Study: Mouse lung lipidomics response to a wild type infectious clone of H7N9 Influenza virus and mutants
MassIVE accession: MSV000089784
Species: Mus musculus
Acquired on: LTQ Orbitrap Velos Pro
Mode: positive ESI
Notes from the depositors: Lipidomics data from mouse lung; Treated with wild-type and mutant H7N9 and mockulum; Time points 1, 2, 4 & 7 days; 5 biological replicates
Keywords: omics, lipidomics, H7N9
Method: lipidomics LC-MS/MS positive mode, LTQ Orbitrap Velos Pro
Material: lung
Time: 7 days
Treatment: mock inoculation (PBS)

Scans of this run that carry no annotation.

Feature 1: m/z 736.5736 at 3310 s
strong (>30%): 183.9868 184.9879
medium (5-30%): 185.9835

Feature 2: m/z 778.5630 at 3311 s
strong (>30%): 184.0722
medium (5-30%): 91.0539 185.0755 186.0764 294.3154 295.3165 386.2749
weak (<5%): 93.0693 105.0701 107.0856 109.0997 145.0999 385.2706 387.2749 389.3018 482.2246 677.4512 679.6914

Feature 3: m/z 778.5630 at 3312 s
strong (>30%): 386.3157 390.3089 392.3408 393.3323 394.3194 760.6702
medium (5-30%): 184.0220 385.3362 387.3189 389.3429 637.6425 734.5109 759.6720
weak (<5%): 184.9897 388.3253 391.2717 735.6018 761.6322

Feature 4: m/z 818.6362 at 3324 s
strong (>30%): 183.9806 633.6273 677.6208 759.6121 760.6792 800.6300
medium (5-30%): 550.4667 676.6506 758.6252 774.6285 775.5531
weak (<5%): 184.7887 632.6818 675.6801 695.6250 734.6953 757.8348 801.7196

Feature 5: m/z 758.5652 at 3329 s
strong (>30%): 184.0219 698.5609 699.5631
medium (5-30%): 294.2747 574.5400 697.6294
weak (<5%): 296.3387 575.5404 603.5969 617.5856 659.6366 660.5955 740.7345

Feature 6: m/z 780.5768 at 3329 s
strong (>30%): 184.0723
medium (5-30%): 104.1066 146.9811 389.3023 390.3073 391.3082 575.4995 597.4804
weak (<5%): 95.0852 109.1006 124.9988 292.3008

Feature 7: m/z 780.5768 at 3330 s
strong (>30%): 390.3254 391.2878 392.2848
medium (5-30%): 389.3337 393.3101 394.2980 639.6511 721.5331 761.6758 762.6290
weak (<5%): 184.0059 386.2529 387.3614 388.3148 395.3065 597.5305 720.6549

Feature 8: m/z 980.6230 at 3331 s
strong (>30%): 280.9184 429.1478 919.9430 920.9084 962.8796
medium (5-30%): 341.1173 355.2729 370.2579 489.2753 503.1905 635.7729 702.3140 770.6643 816.0342 835.6943 921.7449 922.8032 963.9510

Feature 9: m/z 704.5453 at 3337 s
strong (>30%): 184.0723 339.2881 340.2915 341.2941
medium (5-30%): 185.0761 313.2721 314.2756 315.2786 364.2596 365.2632 366.2659
weak (<5%): 266.2830 267.2866 391.2791 686.5343

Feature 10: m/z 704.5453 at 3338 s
strong (>30%): 364.3049 365.2692 366.2408 686.6050
medium (5-30%): 184.0173 339.2947 340.2938 341.2857 390.2778 391.3033 392.2973
weak (<5%): 313.2611 314.2932 315.2874 366.9612 563.6443 685.7859

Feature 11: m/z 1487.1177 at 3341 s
strong (>30%): 695.5641 702.9166 718.5479 754.8537 756.6121 770.6172 834.8704 1231.9978 1370.9885 1401.0859 1429.2717
medium (5-30%): 679.6710 697.5773 732.8664 781.7718 810.6934 899.0452 927.4929

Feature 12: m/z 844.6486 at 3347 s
strong (>30%): 659.6295 786.6761
medium (5-30%): 183.9920 682.7563 703.6455 746.6694 785.5789 801.5610 826.6754
weak (<5%): 429.1048 561.4307 604.3813 660.6607 672.8743 721.5526 784.7275 787.4580 827.7100

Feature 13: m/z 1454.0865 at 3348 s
strong (>30%): 718.6057 719.6626 720.6436 734.7014 735.6656 736.6372 749.8226
medium (5-30%): 706.7128 732.7164 748.7661 750.7178 902.9093 903.5872 918.0916 918.7173 919.8398 1395.2911 1436.0470

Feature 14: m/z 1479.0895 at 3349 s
strong (>30%): 719.8221 720.7273 732.7145 734.7247 746.6936 748.6353 756.5748 760.7185 761.7269 762.6494
medium (5-30%): 573.6005 718.8457 733.6731 745.6776 775.7595 918.7334 919.6456 944.8616

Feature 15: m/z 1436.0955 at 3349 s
strong (>30%): 718.6523
medium (5-30%): 717.6166 732.7766 843.0291 859.8877 901.8771
weak (<5%): 695.6494 705.1069 719.7130 734.8840 800.5321 807.8357 810.6382 825.6477 1184.1648 1374.8315 1377.3643 1418.2212

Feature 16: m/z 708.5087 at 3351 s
strong (>30%): 495.2638 551.3260 607.3885
medium (5-30%): 184.0724 663.4506
weak (<5%): 439.2018

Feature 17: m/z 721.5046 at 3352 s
strong (>30%): 184.0723
medium (5-30%): 185.0761 186.0768

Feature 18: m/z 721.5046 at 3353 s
strong (>30%): 184.0787
medium (5-30%): 185.1198 186.0817 552.5994 580.6729
weak (<5%): 479.4915 480.5088 703.5853

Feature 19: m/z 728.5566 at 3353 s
strong (>30%): 390.2559
medium (5-30%): 339.2979 390.8918 587.5846 710.6388
weak (<5%): 365.2769 669.5228

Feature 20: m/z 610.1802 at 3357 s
strong (>30%): 285.0087 355.0687
medium (5-30%): 149.0444 221.0836 239.0941 281.0503 299.0608 344.9754 400.9837 415.0354 418.9942
weak (<5%): 167.0548 225.0422 266.9980

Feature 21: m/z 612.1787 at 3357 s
strong (>30%): 221.0833 285.0083 355.0683 356.0690 357.0661
medium (5-30%): 149.0442 222.0836 223.0798 239.0937 281.0498 283.0470 286.0086 287.0053 299.0603 301.0575 402.9810 417.0330 420.9914

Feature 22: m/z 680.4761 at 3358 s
strong (>30%): 539.6343 662.5858 663.5677
medium (5-30%): 184.0432 297.2513 342.3994 367.3733 424.4600 441.2988 535.6274 557.6096 561.6096 583.5267 599.5156 617.6031 624.5342 634.9209 635.7094

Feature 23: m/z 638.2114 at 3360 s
strong (>30%): 429.0479 519.0700 581.3767 582.3818 620.6255
medium (5-30%): 283.1897 284.3285 305.3216 309.2931 310.3775 355.1232 370.9749 561.3492 591.9920 592.8509 593.5358 619.6504 621.4160

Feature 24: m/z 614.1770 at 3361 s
strong (>30%): 357.0971 358.1058 359.1296
medium (5-30%): 283.0668 355.1273 356.0985 373.1346 581.1627 597.0467
weak (<5%): 221.0807 222.1020 223.1031 269.0134 281.0992 282.0916 374.1419 375.0995 580.2081

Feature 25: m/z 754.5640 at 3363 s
strong (>30%): 392.3468 393.3221 613.6246
medium (5-30%): 361.3136 362.3831 363.3030 364.2767 365.2917 366.2861 394.3248 736.6478
weak (<5%): 389.3523 390.4024 391.3710 614.4949 695.5480

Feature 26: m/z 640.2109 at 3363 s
strong (>30%): 283.2603 307.3694 325.1296 335.2372 355.1858 356.1328 357.1173 383.2142 429.2963 510.4766 521.1229 545.4253 568.5627 595.3024 621.6580 622.7430
medium (5-30%): 384.1265 431.1768

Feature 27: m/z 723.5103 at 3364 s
strong (>30%): 599.5917 664.6517
medium (5-30%): 184.0602 185.0338 186.1870 577.7020 608.5127 625.6750 663.5931 678.5729 680.6565 705.5724 706.5693
weak (<5%): 364.3217 441.3107 538.6545 540.8236 582.3837

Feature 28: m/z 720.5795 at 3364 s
strong (>30%): 184.0046
medium (5-30%): 184.9908 186.0312 480.4070 579.6321
weak (<5%): 478.3812 479.3280 551.5911

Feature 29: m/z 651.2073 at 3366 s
strong (>30%): 184.1102 377.4113 632.6423 633.7437
medium (5-30%): 141.0279 169.0404 197.1039 201.1573 346.1424 354.4281 367.4456 477.5123 588.6759 591.5566 593.3970 594.4254 595.5803 605.7236

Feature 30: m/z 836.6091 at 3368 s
strong (>30%): 184.0127 651.6078
medium (5-30%): 776.6365 777.6375 778.6434
weak (<5%): 652.5347 818.6686

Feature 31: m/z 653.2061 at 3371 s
strong (>30%): 341.3355 634.8241 635.7202
medium (5-30%): 184.0722 187.1702 197.0368 201.1606 203.2234 211.1249 267.2799 295.3053 342.2853 369.3910 372.0828 590.5969 607.6042 608.4410 609.6190

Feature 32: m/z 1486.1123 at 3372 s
strong (>30%): 718.7299 768.6656 1468.3706
medium (5-30%): 719.8049 732.6943 735.8298 750.8343 751.9673 764.9948 767.6881 783.0046 801.0476 842.4524 951.9059 1081.9154 1196.3071 1426.2192 1427.2465

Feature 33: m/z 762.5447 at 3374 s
strong (>30%): 184.0724
medium (5-30%): 100.1118 185.0761 186.0768
weak (<5%): 124.9993 551.3250

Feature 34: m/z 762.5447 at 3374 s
strong (>30%): 184.0165 663.4688
medium (5-30%): 185.0132 577.5544 607.5177
weak (<5%): 186.0524 378.3300 664.4806

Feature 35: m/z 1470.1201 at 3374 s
strong (>30%): 184.0723
medium (5-30%): 124.9994 185.0761 1157.8661 1297.1068
weak (<5%): 186.0762 226.8909 716.8461 917.7239 964.9546 1036.5717 1043.1632 1184.6848 1208.1564 1235.8904 1312.1571 1378.9413 1455.9045

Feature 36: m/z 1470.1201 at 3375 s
strong (>30%): 734.6685 735.6177 736.6165
medium (5-30%): 748.5692 749.6115 750.6741 751.8483
weak (<5%): 719.6642 858.7623 917.6807 919.8645 935.7748 1410.9805

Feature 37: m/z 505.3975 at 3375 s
strong (>30%): 281.0115 283.0949 460.3419 487.4887
medium (5-30%): 179.1952 221.1886 282.0472 299.1025 417.0913 442.2830 445.3352 446.3192 447.3845 448.5365 459.3792 469.4887 488.4550 489.2485

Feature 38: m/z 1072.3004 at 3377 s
strong (>30%): 355.2007 1038.3499
medium (5-30%): 267.0115 281.1917 282.1169 325.1104 341.0909 356.2447 372.0984 429.0610 430.1749 445.1717 503.2551 504.2079 577.2938 1022.2886 1036.9922 1037.7255

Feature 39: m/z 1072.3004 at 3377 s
strong (>30%): 355.0459 1037.1649
medium (5-30%): 281.0059 340.9862 371.0789 429.0926 445.1063 503.1263 577.1589 1035.8429
weak (<5%): 266.9161 325.0927 356.0335 519.1179

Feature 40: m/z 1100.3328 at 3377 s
strong (>30%): 281.0302 341.1292 355.0721 356.1941 429.1023 430.2136 503.0708 504.1867 1038.4277
medium (5-30%): 266.9173 282.1093 342.1022 371.1385 372.1297 445.1643 446.1232 1037.8049 1084.2294

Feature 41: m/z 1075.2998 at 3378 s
strong (>30%): 1040.1696
medium (5-30%): 281.0612 341.0691 343.1127 355.1183 356.1555 357.0906 371.1440 429.1813 430.1311 431.2373 432.1060 446.1692 504.2014 505.1554 506.2260 1038.6487
weak (<5%): 283.0353

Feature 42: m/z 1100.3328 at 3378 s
strong (>30%): 280.9709 355.0299 429.0565 503.1321 1037.1517
medium (5-30%): 251.0160 267.0022 324.9378 341.0511 371.1068 445.0993 519.1824
weak (<5%): 248.9248 415.0680 429.9091 577.2230 815.3044 1021.1663

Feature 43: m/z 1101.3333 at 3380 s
strong (>30%): 281.1129 283.0725 343.0471 355.1470 356.0983 357.1673 429.1053 430.2365 431.1936 447.1782 503.1660 504.3670 505.2420 1040.4177
medium (5-30%): 267.0665 282.0216 372.1635 578.2123

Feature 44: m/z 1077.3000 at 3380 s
strong (>30%): 1042.2032
medium (5-30%): 355.0908 356.0979 357.0498 358.1107 430.1337 431.0721 432.1437 505.1333 1026.1691
weak (<5%): 372.0582 373.1086 429.2258 446.1633 504.2382 506.1819 507.1770 1040.7379

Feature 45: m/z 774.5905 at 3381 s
strong (>30%): 184.0326 731.5946
medium (5-30%): 414.3280 633.6310 651.6337
weak (<5%): 390.2979 463.2817 481.2984 732.5428

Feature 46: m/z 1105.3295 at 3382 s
strong (>30%): 356.1735 357.1427 358.1158 430.2552 431.1844 448.0276 1042.4406
medium (5-30%): 267.1638 343.0580 344.0906 355.1205 371.2119 373.3390 429.3195 432.4228 433.1917 505.2603 506.1573

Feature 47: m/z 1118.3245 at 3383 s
strong (>30%): 445.2606 612.8477 613.8301 630.3167 631.8606 632.6083 657.3605 793.7965 872.7830 955.9626 971.2933 1058.7388 1082.8881 1101.2601
medium (5-30%): 409.5051 1060.0162 1102.6216 1103.3881

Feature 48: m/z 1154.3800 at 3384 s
strong (>30%): 401.0809 588.6106 997.8276 1077.9399 1135.7319 1136.9236
medium (5-30%): 503.2590 744.7532 754.6683 756.6256 771.4581 794.8195 843.6973 863.6353 1062.2606 1094.7512 1119.1299 1124.1354

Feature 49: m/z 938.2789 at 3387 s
strong (>30%): 355.0779 429.1386 445.2375 889.3555 903.3997 921.1019
medium (5-30%): 267.0162 281.2156 341.0359 371.2150 502.9942 577.1548 603.4360 651.3435 756.4191 878.7151 902.5464 906.5586

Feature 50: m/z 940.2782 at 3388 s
strong (>30%): 355.2365 429.1833 431.2353 891.3265 905.4238
medium (5-30%): 341.1071 356.2672 357.0964 430.2029 445.2662 519.9895 521.3109 653.4500 775.7872 839.9741 880.0776 904.4459 922.2217

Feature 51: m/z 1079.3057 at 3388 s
strong (>30%): 1078.4606 1079.3281

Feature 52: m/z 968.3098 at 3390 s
strong (>30%): 355.1591 356.1974 429.2423 430.0618 431.1671 891.4856
medium (5-30%): 340.9752 357.3004 371.2322 373.2070 417.2310 447.2983 564.0143 627.6934 890.7997 903.4485 905.4937 950.1530

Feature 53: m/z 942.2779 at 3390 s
strong (>30%): 357.1701 431.0943 893.3412 907.4352 924.2534
medium (5-30%): 250.2895 333.2875 341.7752 355.1924 373.1404 448.2803 506.4254 519.4774 599.5504 606.4466 695.4606 756.7178 865.6534

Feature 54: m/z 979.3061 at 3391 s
strong (>30%): 586.2259 919.8793 960.8438 961.9818
medium (5-30%): 431.1989 555.7726 626.4081 649.5282 668.1460 713.8885 751.1813 815.7834 858.7196 875.9187 891.7185 934.6885 943.8953 947.5717

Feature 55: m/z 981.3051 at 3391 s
strong (>30%): 248.9601 281.0488 327.2647 356.1293 356.8864 503.2679 619.6031 622.5801 656.3893 683.6039 698.1761 710.8418 727.7588 834.7546 899.6885 963.7974 964.6393
medium (5-30%): 563.6185

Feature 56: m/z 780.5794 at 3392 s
strong (>30%): 393.3308 639.6498
medium (5-30%): 387.3412 388.3343 389.3468 390.3169 391.3293 392.3417 394.3212 721.5698 762.6511
weak (<5%): 419.3496 420.3551 611.6987 638.8687 640.6156 761.6565

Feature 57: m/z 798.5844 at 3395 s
strong (>30%): 184.0228 657.6248 755.5760
medium (5-30%): 185.0071 655.6244 656.6904 675.6030 738.5759 739.5485
weak (<5%): 186.0128 414.3088 505.2226 658.2417 780.7939

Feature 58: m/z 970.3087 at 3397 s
strong (>30%): 355.2200 357.2012 431.1414 432.1241 433.1629 447.2076 893.3115
medium (5-30%): 281.1041 343.0729 359.1373 373.1651 429.1725 430.2830 505.2048 507.2301 907.3718 952.2250 953.3794

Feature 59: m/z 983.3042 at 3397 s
strong (>30%): 604.6147 735.8347 964.8625 965.9213
medium (5-30%): 333.2242 354.1500 355.0987 357.2152 400.3593 461.4061 487.2348 505.0464 665.4285 666.6577 715.6401 811.7747 833.8833 883.9412

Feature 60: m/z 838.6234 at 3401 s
strong (>30%): 184.0184 653.6000
medium (5-30%): 184.9864 778.6089 779.6332
weak (<5%): 652.6357 756.6918 791.6411

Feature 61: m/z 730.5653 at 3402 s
strong (>30%): 391.2990 392.2994 589.6027
medium (5-30%): 338.2889 339.3121 340.2964 364.2708 365.2703 366.2894 390.2912 393.3065 394.2884 712.6208
weak (<5%): 183.9976 337.2772 341.2956 367.3044 590.2968

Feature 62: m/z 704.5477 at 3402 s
strong (>30%): 184.0723 339.2881 340.2915 341.2940
medium (5-30%): 185.0762 313.2728 314.2755 364.2599 365.2628 563.5374
weak (<5%): 97.1010 267.2858 315.2785 366.2640

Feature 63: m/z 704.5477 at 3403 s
strong (>30%): 365.2374 563.5911
medium (5-30%): 184.0151 339.2782 340.2826 341.2800 364.2569 366.2448 391.2643 686.6086
weak (<5%): 390.2822 392.2772 564.2884

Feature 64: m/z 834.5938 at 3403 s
strong (>30%): 775.6322
medium (5-30%): 184.0286 651.6318 774.7089
weak (<5%): 355.0916 649.6481 776.7664 791.6584

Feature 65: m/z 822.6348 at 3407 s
strong (>30%): 184.0245 681.6339
medium (5-30%): 680.7755 763.5532
weak (<5%): 184.9946 740.6676 762.5850 778.6189

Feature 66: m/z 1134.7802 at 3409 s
strong (>30%): 630.7941 1116.8678
medium (5-30%): 648.8235 954.7932 972.9049
weak (<5%): 508.3010 612.7213 688.1682 792.8000 944.8274 971.8519 1032.2313 1040.8256 1072.1364 1092.7606 1117.7855 1119.0527

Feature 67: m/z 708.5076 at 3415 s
strong (>30%): 495.2638 551.3260 607.3886
medium (5-30%): 184.0724 663.4502
weak (<5%): 185.0761 439.2010

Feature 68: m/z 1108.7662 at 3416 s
strong (>30%): 604.7963 1090.8705
medium (5-30%): 622.6328 766.7522 928.8113 946.8672 1091.8934
weak (<5%): 472.2842 717.8307 901.9567 1006.8124 1031.1312 1043.6187

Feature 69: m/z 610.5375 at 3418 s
strong (>30%): 355.0685
medium (5-30%): 149.0441 221.0834 239.0939 281.0500 283.2623 285.0083 299.0604 400.9833 415.0347
weak (<5%): 167.0548 344.9757 418.9925 489.0517

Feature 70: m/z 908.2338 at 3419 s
strong (>30%): 285.0083 299.0605 355.0683 359.0270
medium (5-30%): 149.0442 223.0625 225.0419 266.9975 281.0499 305.9791 341.0161 371.0991 429.0865
weak (<5%): 167.0547 184.0724 221.0829 268.9787 415.0351

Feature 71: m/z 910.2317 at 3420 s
strong (>30%): 285.0084 299.0599 355.0681 356.0684 357.0653 359.0261
medium (5-30%): 149.0438 223.0624 225.0419 281.0500 283.0181 286.0075 287.0063 341.0149 342.0163 343.0157 360.0265 361.0244

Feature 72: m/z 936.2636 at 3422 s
strong (>30%): 267.0764 281.2079 355.1625 371.2159 429.1426 445.2674 876.8761 877.7458 900.8953 917.7971 918.8787
medium (5-30%): 503.1738 676.6767 680.3535 767.6840 834.7513 890.7648 893.6580

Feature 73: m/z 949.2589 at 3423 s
strong (>30%): 317.0867 917.6876 930.9209 931.8359
medium (5-30%): 415.3152 459.7086 552.3581 602.6870 640.6974 667.2759 669.7009 670.6319 761.5028 807.8108 812.8312 888.7780 901.8484 932.8313

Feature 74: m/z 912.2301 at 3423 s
strong (>30%): 268.9657 281.0131 283.0672 343.0757 355.0684 356.0734 357.1223 371.0692 372.1233 373.1167 431.1800 445.1417 446.1671 447.1188 448.1507 449.1277
medium (5-30%): 282.1015 429.1624
